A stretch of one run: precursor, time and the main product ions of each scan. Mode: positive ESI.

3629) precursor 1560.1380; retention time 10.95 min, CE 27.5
184.074 : 100; 185.077 : 6; 650.525 : 3; 125.000 : 3; 649.520 : 3; 1369.919 : 2

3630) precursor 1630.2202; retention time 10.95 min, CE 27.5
184.074 : 100; 649.516 : 18; 773.510 : 11; 146.982 : 6; 820.634 : 4; 832.585 : 4; 650.522 : 3; 698.712 : 3; 198.089 : 3; 125.000 : 2

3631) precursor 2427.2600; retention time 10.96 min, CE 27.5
649.518 : 100; 773.513 : 54; 832.588 : 48; 184.074 : 45; 650.521 : 24; 833.594 : 13; 198.090 : 12; 774.514 : 12; 599.506 : 10; 782.568 : 9; 718.284 : 7; 859.309 : 7; 935.895 : 6; 627.532 : 6

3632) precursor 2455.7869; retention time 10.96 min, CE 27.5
649.519 : 100; 650.522 : 87; 773.512 : 40; 832.584 : 40; 833.589 : 37; 774.514 : 35; 651.526 : 33; 834.593 : 19; 184.074 : 15; 775.519 : 15; 198.089 : 11; 627.537 : 9; 652.533 : 8; 776.522 : 7

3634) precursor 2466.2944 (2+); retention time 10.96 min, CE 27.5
832.583 : 100; 649.519 : 71; 773.508 : 59; 833.590 : 51; 650.521 : 36; 774.515 : 29; 675.535 : 11; 858.598 : 10; 1643.206 : 9; 834.593 : 8; 3835.180 : 8; 3042.339 : 8; 983.128 : 7; 1017.932 : 7

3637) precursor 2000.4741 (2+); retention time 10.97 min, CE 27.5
810.605 : 100; 649.522 : 55; 811.606 : 46; 773.509 : 46; 3959.403 : 45; 833.581 : 44; 832.587 : 40; 2808.789 : 29; 650.521 : 28; 1499.060 : 28; 620.270 : 26; 783.567 : 26; 883.649 : 24; 753.845 : 24

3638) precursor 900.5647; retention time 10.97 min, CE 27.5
649.519 : 100; 146.982 : 47; 773.510 : 31; 86.097 : 28; 832.593 : 17; 91.950 : 14; 627.536 : 10; 341.307 : 7; 489.235 : 7; 528.191 : 4; 505.841 : 4; 168.206 : 4; 184.808 : 4; 159.062 : 4

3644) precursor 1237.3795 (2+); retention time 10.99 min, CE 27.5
649.519 : 100; 773.511 : 46; 832.585 : 42; 650.522 : 26; 833.588 : 13; 774.515 : 13; 627.536 : 7; 341.306 : 5; 489.240 : 3; 198.089 : 2

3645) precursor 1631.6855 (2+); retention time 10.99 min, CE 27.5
649.519 : 100; 832.585 : 74; 773.512 : 60; 650.521 : 38; 833.588 : 31; 810.603 : 22; 774.513 : 22; 627.534 : 10; 526.331 : 9; 625.518 : 9; 808.590 : 8; 834.590 : 7; 749.505 : 7; 626.521 : 7

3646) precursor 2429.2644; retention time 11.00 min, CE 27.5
649.519 : 100; 832.585 : 44; 650.523 : 42; 773.511 : 42; 774.515 : 20; 184.074 : 20; 833.588 : 19; 198.090 : 12; 625.517 : 11; 651.527 : 8; 749.513 : 8; 808.587 : 8; 782.572 : 7; 627.539 : 7

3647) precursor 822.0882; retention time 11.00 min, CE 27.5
184.074 : 100; 185.077 : 12; 86.097 : 4

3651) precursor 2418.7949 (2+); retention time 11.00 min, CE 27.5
832.587 : 100; 649.520 : 87; 833.589 : 75; 773.511 : 53; 650.520 : 50; 810.607 : 46; 808.584 : 42; 774.521 : 40; 809.591 : 24; 749.515 : 22; 625.519 : 21; 834.589 : 20; 651.526 : 15; 4346.212 : 15

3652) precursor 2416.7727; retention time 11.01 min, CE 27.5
649.518 : 100; 832.588 : 57; 773.511 : 47; 184.074 : 44; 650.521 : 41; 625.516 : 26; 774.517 : 26; 198.090 : 23; 833.591 : 18; 749.512 : 18; 808.588 : 17; 626.523 : 14; 782.575 : 12; 723.497 : 12

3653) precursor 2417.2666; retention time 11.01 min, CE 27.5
649.520 : 100; 184.074 : 51; 832.584 : 50; 773.511 : 49; 650.522 : 41; 625.516 : 38; 833.592 : 27; 808.583 : 22; 774.511 : 20; 198.089 : 15; 749.510 : 14; 651.528 : 11; 834.595 : 11; 750.521 : 10

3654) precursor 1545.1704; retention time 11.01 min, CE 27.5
184.074 : 100; 786.607 : 3; 125.000 : 3; 649.519 : 3

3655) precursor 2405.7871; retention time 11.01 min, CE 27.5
184.074 : 100; 649.519 : 55; 625.517 : 38; 650.521 : 28; 808.588 : 25; 832.583 : 23; 773.517 : 21; 749.510 : 21; 626.523 : 16; 833.593 : 13; 198.090 : 13; 774.516 : 11; 750.519 : 11; 809.590 : 10

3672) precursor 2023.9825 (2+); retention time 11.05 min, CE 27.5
808.586 : 100; 649.516 : 86; 832.585 : 84; 625.522 : 79; 749.510 : 60; 773.515 : 50; 833.595 : 32; 809.594 : 31; 750.516 : 29; 626.525 : 26; 650.525 : 25; 774.515 : 16; 603.540 : 15; 627.538 : 11

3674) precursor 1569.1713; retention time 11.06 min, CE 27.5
184.074 : 100; 146.981 : 9; 185.077 : 6; 625.519 : 5; 796.150 : 5; 1314.151 : 5; 1258.392 : 5; 722.840 : 5; 723.497 : 4; 347.410 : 4; 429.385 : 4; 309.823 : 4; 388.625 : 3; 193.183 : 3

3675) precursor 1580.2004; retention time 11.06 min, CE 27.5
184.074 : 100; 1250.296 : 5; 1571.804 : 5; 198.089 : 5; 1075.744 : 4; 1310.330 : 4; 850.574 : 4; 928.679 : 4; 640.921 : 4; 810.230 : 4; 251.355 : 4; 357.019 : 4; 332.322 : 3; 125.000 : 3

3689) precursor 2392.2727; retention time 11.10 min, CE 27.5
808.585 : 100; 625.517 : 99; 749.512 : 73; 184.074 : 63; 649.519 : 32; 198.089 : 23; 603.535 : 22; 626.521 : 22; 809.593 : 18; 832.584 : 16; 773.518 : 13; 750.514 : 12; 650.532 : 8; 502.334 : 6

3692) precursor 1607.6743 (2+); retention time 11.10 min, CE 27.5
625.519 : 100; 808.585 : 92; 749.510 : 86; 809.588 : 60; 626.521 : 49; 773.517 : 37; 750.520 : 36; 649.521 : 32; 650.518 : 31; 832.591 : 26; 774.515 : 22; 810.598 : 19; 833.596 : 18; 603.536 : 16

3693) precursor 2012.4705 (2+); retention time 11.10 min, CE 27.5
808.589 : 100; 625.520 : 94; 749.519 : 76; 649.521 : 64; 832.587 : 60; 650.520 : 38; 809.589 : 38; 773.514 : 37; 750.523 : 33; 626.524 : 29; 833.590 : 26; 2838.845 : 25; 1239.733 : 24; 1748.050 : 21

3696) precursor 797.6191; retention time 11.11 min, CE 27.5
184.074 : 100; 185.077 : 17; 91.953 : 12; 91.947 : 4; 86.097 : 3; 628.539 : 2; 520.662 : 2

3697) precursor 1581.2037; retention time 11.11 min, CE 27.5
184.074 : 100; 1295.114 : 7; 1093.025 : 6; 561.252 : 5; 185.077 : 5; 504.966 : 5; 639.935 : 5; 225.698 : 4; 280.085 : 4; 286.727 : 4; 198.173 : 4; 218.259 : 4; 183.006 : 4; 110.607 : 3

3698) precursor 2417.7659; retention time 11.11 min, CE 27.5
625.518 : 100; 184.074 : 71; 1044.893 : 66; 649.521 : 62; 450.508 : 56; 614.554 : 54; 543.879 : 50; 666.816 : 48; 363.747 : 41

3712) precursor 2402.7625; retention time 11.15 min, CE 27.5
184.074 : 100; 625.521 : 65; 808.586 : 64; 749.508 : 60; 603.550 : 53; 198.801 : 31; 185.384 : 30; 196.347 : 28; 176.927 : 27

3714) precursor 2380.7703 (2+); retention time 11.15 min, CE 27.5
808.585 : 100; 625.518 : 56; 749.511 : 55; 809.588 : 24; 603.537 : 11; 750.515 : 10; 626.522 : 10; 1594.183 : 10; 1595.196 : 6; 800.616 : 4

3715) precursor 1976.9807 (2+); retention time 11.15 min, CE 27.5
808.585 : 100; 625.518 : 62; 749.511 : 57; 786.603 : 46; 809.589 : 32; 750.515 : 17; 626.523 : 15; 603.536 : 13; 787.604 : 12; 1594.182 : 9; 1572.197 : 8; 1595.186 : 6; 800.614 : 6; 1573.188 : 5

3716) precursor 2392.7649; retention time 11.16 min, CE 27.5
625.518 : 100; 808.586 : 76; 749.511 : 66; 649.518 : 29; 184.074 : 28; 626.521 : 25; 603.536 : 24; 750.516 : 17; 809.588 : 17; 198.090 : 16; 832.588 : 13; 773.509 : 11; 650.529 : 6; 604.543 : 6

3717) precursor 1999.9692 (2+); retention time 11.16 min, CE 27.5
808.585 : 100; 625.518 : 64; 749.513 : 56; 809.593 : 27; 832.585 : 21; 649.516 : 18; 626.522 : 17; 750.512 : 15; 603.538 : 14; 773.517 : 10; 833.599 : 7; 650.526 : 6; 774.515 : 6; 749.642 : 4

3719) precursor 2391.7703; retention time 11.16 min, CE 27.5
184.074 : 100; 625.517 : 79; 808.586 : 52; 749.513 : 50; 626.521 : 32; 198.089 : 31; 603.540 : 24; 809.584 : 22; 750.517 : 21; 506.362 : 19; 786.609 : 16; 502.334 : 15; 810.587 : 15; 608.095 : 13

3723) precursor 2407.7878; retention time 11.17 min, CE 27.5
184.073 : 100; 625.521 : 96; 749.512 : 90; 626.525 : 60; 808.584 : 51; 651.536 : 37; 198.089 : 35; 789.760 : 29; 1042.434 : 28; 350.811 : 21; 249.398 : 20; 200.015 : 18; 200.837 : 18; 176.575 : 17

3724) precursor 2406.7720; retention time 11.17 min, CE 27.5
625.521 : 100; 808.582 : 90; 749.518 : 63; 626.521 : 56; 184.074 : 53; 809.585 : 48; 750.514 : 37; 649.521 : 37; 603.538 : 30; 650.516 : 26; 2136.776 : 17; 1104.397 : 17; 1000.693 : 16; 198.089 : 16

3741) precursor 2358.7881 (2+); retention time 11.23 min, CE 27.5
786.603 : 100; 1572.201 : 26; 787.606 : 22; 1573.208 : 14; 800.620 : 4; 507.696 : 2

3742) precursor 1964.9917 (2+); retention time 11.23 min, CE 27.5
786.603 : 100; 787.606 : 34; 1572.204 : 20; 1573.207 : 17; 800.622 : 5; 1574.203 : 3; 788.601 : 2; 524.377 : 2

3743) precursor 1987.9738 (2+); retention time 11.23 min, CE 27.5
808.585 : 100; 625.518 : 71; 749.512 : 59; 809.588 : 32; 626.522 : 18; 750.514 : 18; 603.536 : 15; 1594.185 : 7; 1595.184 : 5; 810.591 : 4; 800.619 : 4; 604.541 : 4; 465.238 : 2

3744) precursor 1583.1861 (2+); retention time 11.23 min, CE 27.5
808.584 : 100; 625.518 : 96; 749.511 : 72; 809.587 : 51; 786.604 : 44; 626.522 : 37; 750.514 : 33; 603.536 : 24; 787.603 : 22; 502.330 : 19; 506.360 : 9; 810.589 : 9; 604.539 : 8; 1190.891 : 7

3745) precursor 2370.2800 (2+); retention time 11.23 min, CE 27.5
808.584 : 100; 749.512 : 42; 625.519 : 41; 786.603 : 38; 809.588 : 35; 750.514 : 15; 626.522 : 15; 1594.177 : 13; 787.605 : 13; 1595.187 : 10; 810.600 : 9; 603.535 : 8; 800.614 : 6; 1572.196 : 5

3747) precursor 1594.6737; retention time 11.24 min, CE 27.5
625.518 : 100; 749.511 : 52; 146.982 : 50; 808.585 : 49; 603.536 : 26; 626.521 : 14; 809.587 : 8; 198.090 : 7; 750.515 : 6; 465.239 : 5; 184.074 : 4; 604.542 : 4

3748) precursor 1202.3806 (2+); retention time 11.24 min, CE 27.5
625.519 : 100; 808.585 : 72; 626.521 : 61; 749.511 : 61; 809.588 : 53; 750.516 : 42; 603.536 : 29; 604.541 : 16; 810.594 : 8; 627.524 : 8; 751.519 : 6; 198.089 : 5; 184.074 : 4; 465.239 : 4

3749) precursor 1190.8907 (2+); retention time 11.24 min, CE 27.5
184.074 : 100; 625.519 : 32; 808.586 : 27; 749.512 : 21; 750.512 : 9; 809.589 : 8; 626.523 : 8; 603.539 : 8; 786.606 : 8; 1858.230 : 4; 185.077 : 4; 530.792 : 3; 502.333 : 3; 975.158 : 3

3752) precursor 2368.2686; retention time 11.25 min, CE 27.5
184.074 : 100; 625.521 : 45; 808.584 : 39; 749.507 : 28; 603.538 : 17; 626.522 : 17; 809.587 : 15; 750.519 : 11; 198.089 : 8; 786.604 : 8; 782.565 : 6; 185.077 : 6; 733.529 : 6; 720.886 : 5

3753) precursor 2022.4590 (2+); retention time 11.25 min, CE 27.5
808.585 : 100; 625.519 : 53; 749.513 : 52; 809.589 : 40; 626.522 : 24; 750.515 : 20; 603.536 : 14; 1595.184 : 8; 810.595 : 8; 1594.174 : 6; 604.541 : 5; 627.525 : 4; 1596.169 : 3; 751.513 : 3

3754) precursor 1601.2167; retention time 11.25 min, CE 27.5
184.074 : 100; 185.078 : 14; 198.090 : 7; 502.330 : 7; 507.487 : 5; 186.078 : 5; 711.984 : 5; 1127.520 : 4; 125.000 : 4; 507.563 : 4; 503.334 : 3; 1039.878 : 3; 1137.477 : 3; 506.364 : 3

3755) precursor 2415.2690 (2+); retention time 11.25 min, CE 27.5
808.585 : 100; 749.512 : 56; 625.517 : 52; 809.589 : 47; 750.514 : 15; 626.523 : 15; 603.539 : 13; 1594.164 : 12; 3348.376 : 9; 810.595 : 8; 3749.165 : 7; 4095.557 : 7; 1535.219 : 6; 471.654 : 5

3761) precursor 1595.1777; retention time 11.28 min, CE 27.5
625.519 : 100; 146.982 : 67; 626.522 : 52; 749.511 : 50; 808.585 : 44; 750.514 : 26; 603.536 : 26; 809.588 : 26; 604.540 : 13; 184.074 : 12; 198.089 : 8; 465.239 : 5; 469.272 : 2

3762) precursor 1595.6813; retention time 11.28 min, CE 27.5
625.518 : 100; 146.982 : 77; 626.522 : 68; 749.511 : 49; 184.074 : 48; 808.585 : 46; 809.588 : 40; 750.515 : 36; 603.536 : 28; 604.539 : 18; 198.090 : 10; 627.525 : 7; 810.590 : 6; 465.240 : 6

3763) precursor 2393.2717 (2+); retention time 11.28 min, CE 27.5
808.585 : 100; 625.519 : 65; 749.511 : 61; 809.587 : 39; 626.522 : 22; 750.517 : 21; 832.586 : 18; 649.519 : 15; 603.537 : 15; 1594.204 : 11; 773.513 : 9; 833.590 : 8; 1595.171 : 8; 810.590 : 5

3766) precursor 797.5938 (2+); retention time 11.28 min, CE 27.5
184.074 : 100; 185.077 : 16; 628.539 : 7; 797.599 : 5; 614.521 : 5; 502.332 : 5; 1083.565 : 5; 697.510 : 3; 146.982 : 3; 515.505 : 3; 396.573 : 3; 348.804 : 3; 219.686 : 3; 273.063 : 2

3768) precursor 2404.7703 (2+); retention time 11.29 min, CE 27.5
808.585 : 100; 625.518 : 57; 749.513 : 50; 809.590 : 35; 626.527 : 17; 649.520 : 15; 750.523 : 15; 773.511 : 13; 832.588 : 13; 810.596 : 13; 603.538 : 11; 2939.687 : 9; 1594.197 : 8; 1970.041 : 7

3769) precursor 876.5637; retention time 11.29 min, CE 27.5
146.982 : 100; 625.518 : 85; 91.953 : 38; 86.097 : 30; 749.513 : 28; 603.540 : 23; 808.586 : 19; 91.947 : 5; 465.241 : 4; 188.009 : 4; 684.165 : 4; 640.107 : 4; 473.883 : 4; 227.114 : 3

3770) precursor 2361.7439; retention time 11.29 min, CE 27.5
184.074 : 100; 625.517 : 17; 808.585 : 16; 749.509 : 13; 786.602 : 7; 185.077 : 7; 809.585 : 6; 750.516 : 6; 626.526 : 5; 787.606 : 4; 603.538 : 4; 198.090 : 3

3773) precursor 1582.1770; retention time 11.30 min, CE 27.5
184.074 : 100; 625.521 : 27; 146.982 : 22; 749.511 : 12; 808.584 : 10; 185.077 : 8; 945.469 : 7; 772.377 : 6; 214.577 : 5; 216.666 : 5; 279.520 : 4; 202.298 : 4; 120.944 : 4; 153.114 : 3

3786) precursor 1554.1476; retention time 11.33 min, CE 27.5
184.074 : 100; 786.604 : 5; 125.000 : 3

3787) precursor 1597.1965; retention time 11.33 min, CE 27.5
184.074 : 100; 625.519 : 14; 146.982 : 13; 626.523 : 10; 749.510 : 6; 808.586 : 6; 185.078 : 5; 627.525 : 5; 750.515 : 5; 809.587 : 5; 603.538 : 5; 810.596 : 4; 751.520 : 3; 125.000 : 3

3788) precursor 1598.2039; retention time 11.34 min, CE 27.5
184.074 : 100; 625.519 : 12; 146.982 : 10; 185.077 : 9; 626.521 : 6; 749.514 : 6; 808.587 : 5; 627.526 : 4; 603.533 : 3; 125.000 : 3; 750.515 : 3; 809.588 : 3; 810.598 : 2; 198.090 : 2

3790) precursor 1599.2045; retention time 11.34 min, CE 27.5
184.074 : 100; 625.517 : 12; 626.522 : 10; 146.982 : 10; 185.077 : 10; 749.506 : 6; 502.330 : 6; 808.585 : 4; 603.528 : 4; 809.591 : 4; 198.089 : 3; 125.000 : 3; 750.514 : 3; 604.543 : 3

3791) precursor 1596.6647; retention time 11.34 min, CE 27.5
184.074 : 100; 146.982 : 20; 626.521 : 20; 625.519 : 20; 750.516 : 10; 749.512 : 9; 809.587 : 9; 808.585 : 8; 627.526 : 7; 810.595 : 7; 604.539 : 5; 603.538 : 5; 198.090 : 5; 751.520 : 4

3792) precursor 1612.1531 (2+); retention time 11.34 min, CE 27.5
625.518 : 100; 808.585 : 92; 502.331 : 89; 749.517 : 80; 809.590 : 71; 506.364 : 65; 2908.379 : 58; 1612.174 : 54; 1278.969 : 50; 973.967 : 50; 1734.961 : 50; 2195.008 : 50; 1520.004 : 48; 565.489 : 44

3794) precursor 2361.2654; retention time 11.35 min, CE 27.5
184.074 : 100; 625.515 : 23; 808.595 : 20; 749.512 : 19; 809.589 : 15; 626.522 : 10; 185.076 : 7; 603.536 : 7; 198.089 : 4; 192.273 : 4; 280.818 : 4; 172.309 : 3

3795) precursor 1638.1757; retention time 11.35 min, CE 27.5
184.074 : 100; 625.517 : 63; 146.982 : 33; 626.529 : 27; 808.586 : 26; 749.513 : 24; 603.534 : 16; 1540.772 : 15; 809.595 : 14; 1524.966 : 14; 1396.071 : 13; 962.627 : 13; 475.428 : 11; 987.818 : 11

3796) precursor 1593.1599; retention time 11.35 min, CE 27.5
625.522 : 100; 184.074 : 81; 749.515 : 61; 146.983 : 58; 808.588 : 44; 603.537 : 26; 146.992 : 16; 801.483 : 15; 626.515 : 15; 1056.107 : 14; 1125.997 : 13; 568.479 : 13; 605.364 : 12; 603.953 : 12

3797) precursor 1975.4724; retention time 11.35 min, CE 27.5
184.074 : 100; 625.515 : 84; 808.580 : 71; 146.982 : 64; 749.521 : 47; 750.509 : 33; 809.591 : 32; 603.541 : 30; 626.529 : 29; 1563.621 : 20; 1362.018 : 20; 1232.134 : 18; 399.743 : 17; 384.714 : 16

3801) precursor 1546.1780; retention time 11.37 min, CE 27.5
184.074 : 100; 760.596 : 4; 786.612 : 3; 1290.590 : 3; 869.095 : 3; 1436.835 : 3; 1491.120 : 3; 894.916 : 3; 847.898 : 2; 1537.435 : 2; 477.947 : 2; 907.109 : 2

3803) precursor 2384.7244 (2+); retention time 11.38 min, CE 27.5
808.585 : 100; 625.519 : 74; 749.511 : 61; 809.590 : 51; 626.521 : 28; 750.516 : 21; 603.537 : 16; 812.524 : 10; 810.594 : 9; 1598.128 : 8; 604.541 : 8; 1599.115 : 7; 627.524 : 7; 751.520 : 5

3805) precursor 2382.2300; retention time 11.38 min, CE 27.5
625.519 : 100; 808.584 : 78; 749.512 : 65; 626.522 : 42; 750.512 : 36; 809.592 : 36; 184.074 : 26; 603.539 : 24; 198.089 : 14; 627.527 : 14; 604.541 : 14; 810.592 : 8; 897.815 : 7; 386.370 : 6

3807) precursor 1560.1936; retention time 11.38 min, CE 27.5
184.074 : 100; 650.516 : 12; 625.520 : 11; 164.009 : 10; 649.526 : 10; 1380.277 : 8; 341.776 : 5; 265.680 : 5; 121.691 : 4; 115.403 : 4; 130.235 : 4; 119.452 : 4

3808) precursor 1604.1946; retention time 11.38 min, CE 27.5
184.074 : 100; 146.982 : 18; 749.517 : 17; 625.528 : 11; 626.524 : 10; 995.885 : 9; 1140.223 : 9; 712.521 : 8; 461.090 : 8; 603.544 : 7; 205.825 : 7; 510.795 : 7; 290.316 : 6; 186.973 : 6

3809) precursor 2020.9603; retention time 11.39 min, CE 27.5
625.520 : 100; 808.587 : 70; 749.519 : 62; 146.982 : 50; 626.525 : 36; 750.516 : 29; 809.588 : 25; 184.074 : 22; 603.544 : 20; 1168.781 : 13; 974.646 : 13; 961.112 : 11; 752.205 : 11; 515.391 : 10

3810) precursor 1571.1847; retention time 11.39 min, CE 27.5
184.074 : 100; 687.499 : 5; 625.521 : 4; 705.174 : 4; 146.982 : 4; 839.042 : 4; 604.549 : 4; 376.696 : 4; 185.077 : 4; 551.899 : 4; 334.075 : 3; 229.285 : 3; 181.914 : 3; 255.456 : 3

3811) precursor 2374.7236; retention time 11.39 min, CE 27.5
184.074 : 100; 625.519 : 95; 808.583 : 59; 749.510 : 49; 626.521 : 31; 750.516 : 30; 809.594 : 25; 865.076 : 15; 813.141 : 13; 603.531 : 12; 285.625 : 11; 287.072 : 11; 319.543 : 10; 227.611 : 9

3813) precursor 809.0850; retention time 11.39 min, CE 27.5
146.982 : 100; 625.518 : 46; 86.097 : 31; 603.536 : 19; 749.511 : 9; 184.074 : 9; 91.951 : 8; 81.070 : 4; 626.519 : 4; 95.086 : 4; 465.239 : 3; 109.102 : 3; 123.117 : 2; 71.073 : 2

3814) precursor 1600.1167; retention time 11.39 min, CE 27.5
184.074 : 100; 146.982 : 26; 625.516 : 17; 626.522 : 16; 649.520 : 13; 185.077 : 12; 809.589 : 10; 750.518 : 9; 627.528 : 8; 808.587 : 7; 749.514 : 6; 603.539 : 5; 186.077 : 4; 813.520 : 4

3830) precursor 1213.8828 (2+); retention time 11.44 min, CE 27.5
625.518 : 100; 808.587 : 69; 749.513 : 67; 649.518 : 59; 626.523 : 30; 832.588 : 25; 750.519 : 25; 809.589 : 24; 773.512 : 22; 650.514 : 20; 603.538 : 18; 833.599 : 11; 774.514 : 11; 627.543 : 9

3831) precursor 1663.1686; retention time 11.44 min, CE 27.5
625.520 : 100; 749.510 : 69; 146.982 : 63; 808.582 : 59; 626.522 : 41; 750.511 : 37; 603.537 : 34; 809.585 : 33; 604.542 : 13; 686.071 : 7; 308.374 : 7; 338.311 : 7; 266.159 : 6; 408.718 : 6

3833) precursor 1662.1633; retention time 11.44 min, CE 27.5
625.518 : 100; 749.512 : 62; 808.586 : 61; 146.982 : 47; 603.540 : 23; 626.520 : 8; 1598.636 : 8; 198.090 : 7; 940.911 : 7; 1020.100 : 7; 673.859 : 6; 470.342 : 5; 323.564 : 5; 127.876 : 3

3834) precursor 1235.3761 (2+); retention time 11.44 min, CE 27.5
808.585 : 100; 625.518 : 92; 749.512 : 62; 809.588 : 38; 626.523 : 18; 603.535 : 17; 750.517 : 16; 972.775 : 6; 1706.520 : 6; 1283.905 : 5; 302.883 : 4; 323.726 : 4; 476.737 : 4; 432.782 : 4

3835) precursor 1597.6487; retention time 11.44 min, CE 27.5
184.074 : 100; 146.982 : 14; 625.518 : 14; 626.522 : 12; 808.586 : 6; 749.513 : 6; 185.077 : 6; 627.527 : 6; 810.594 : 5; 750.514 : 5; 809.584 : 5; 603.538 : 4; 604.542 : 4; 125.000 : 3

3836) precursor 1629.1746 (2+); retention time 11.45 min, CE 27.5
808.582 : 100; 625.518 : 76; 749.514 : 60; 809.593 : 36; 750.518 : 31; 626.523 : 26; 603.535 : 17; 810.596 : 10; 290.710 : 6

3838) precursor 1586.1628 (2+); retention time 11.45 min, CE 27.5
808.577 : 100; 625.523 : 91; 749.513 : 66; 809.592 : 56; 603.534 : 22; 626.524 : 20; 969.090 : 20; 455.921 : 19; 1033.743 : 19; 784.036 : 17; 841.491 : 17; 326.474 : 14; 221.443 : 12

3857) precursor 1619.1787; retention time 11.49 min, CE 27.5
625.519 : 100; 146.982 : 95; 649.515 : 80; 749.513 : 56; 626.521 : 55; 650.523 : 48; 808.586 : 42; 809.592 : 34; 773.513 : 31; 603.540 : 30; 750.516 : 25; 604.544 : 22; 184.074 : 17; 774.520 : 15

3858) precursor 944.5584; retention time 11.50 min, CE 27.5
146.982 : 100; 625.520 : 100; 808.584 : 44; 86.097 : 37; 749.516 : 37; 603.535 : 24; 91.953 : 20; 532.713 : 8; 365.413 : 6; 184.075 : 6; 77.019 : 6

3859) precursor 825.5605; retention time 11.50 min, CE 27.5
184.074 : 100; 185.077 : 11; 86.097 : 5; 162.956 : 4; 91.952 : 3

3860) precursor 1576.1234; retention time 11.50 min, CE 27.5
184.074 : 100; 625.517 : 54; 808.587 : 33; 146.982 : 31; 749.512 : 28; 185.077 : 19; 603.534 : 15; 625.429 : 14; 186.078 : 13; 1330.544 : 12; 784.827 : 11; 457.397 : 11; 704.449 : 11; 845.092 : 10

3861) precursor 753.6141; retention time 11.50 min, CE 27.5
184.074 : 100; 91.948 : 6; 91.955 : 6; 86.097 : 5; 71.086 : 2

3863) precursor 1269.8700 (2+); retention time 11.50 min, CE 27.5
808.586 : 100; 625.520 : 95; 749.510 : 63; 809.594 : 31; 750.519 : 29; 626.520 : 29; 603.541 : 25; 1124.933 : 14; 811.307 : 14; 872.346 : 13; 894.920 : 13; 241.149 : 12; 379.480 : 11; 294.083 : 11

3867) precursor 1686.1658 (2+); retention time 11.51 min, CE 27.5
808.589 : 100; 749.513 : 67; 625.518 : 65; 809.586 : 47; 649.523 : 43; 2019.471 : 32; 818.608 : 31; 447.862 : 26; 272.252 : 17

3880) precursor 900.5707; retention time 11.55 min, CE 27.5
649.519 : 100; 146.982 : 53; 86.097 : 30; 773.506 : 29; 832.578 : 16; 91.952 : 12; 341.308 : 6; 85.938 : 4; 657.470 : 4; 115.909 : 4; 86.067 : 3

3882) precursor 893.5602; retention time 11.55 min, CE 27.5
146.982 : 100; 625.521 : 98; 86.097 : 52; 749.512 : 49; 91.951 : 48; 710.574 : 42; 808.577 : 41; 603.543 : 24; 793.732 : 13; 309.281 : 11; 172.120 : 10; 262.006 : 10

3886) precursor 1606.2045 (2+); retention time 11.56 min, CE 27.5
625.520 : 100; 808.585 : 99; 809.588 : 93; 749.511 : 82; 760.547 : 75; 819.603 : 73; 626.521 : 71; 820.621 : 58; 285.590 : 44; 499.635 : 42; 304.894 : 35

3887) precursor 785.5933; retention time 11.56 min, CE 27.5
184.074 : 100; 185.078 : 5; 91.951 : 5; 86.097 : 4

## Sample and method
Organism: Mus musculus
MS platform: Thermo Q Exactive Orbitrap
Treatment: dimethyl fumarate
Material: blood plasma
Medium: high-fat diet
Sample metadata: diet: HFD
Dataset: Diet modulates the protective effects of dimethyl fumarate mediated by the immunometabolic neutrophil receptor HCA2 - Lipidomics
